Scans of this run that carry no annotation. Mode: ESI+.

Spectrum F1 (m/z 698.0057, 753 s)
1. 283.268	100%
2. 284.267	8%
3. 311.300	74%
4. 312.303	21%

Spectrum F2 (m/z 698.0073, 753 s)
1. 283.269	74%
2. 284.270	15%
3. 311.301	100%
4. 312.303	31%
5. 613.447	6%

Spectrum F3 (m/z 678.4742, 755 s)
1. 283.267	21%
2. 284.271	5%
3. 311.299	17%
4. 312.304	9%
5. 678.472	100%

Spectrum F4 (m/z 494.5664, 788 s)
1. 90.975	7%
2. 158.964	13%
3. 184.889	5%
4. 203.049	5%
5. 226.951	7%
6. 365.106	11%
7. 366.103	5%
8. 494.568	100%

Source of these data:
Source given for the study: food metagenome
MS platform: maXis
Run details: setting: solid material, frozen; material: Chocolate_syrup_thin_type; food category: food_source_plant; extract: ethanol-water (19:1); method: C18 reverse phase UHPLC, ESI positive, Bruker maXis impact HD
Project: GFOP - Food - Beverage - Data set 1
Tags: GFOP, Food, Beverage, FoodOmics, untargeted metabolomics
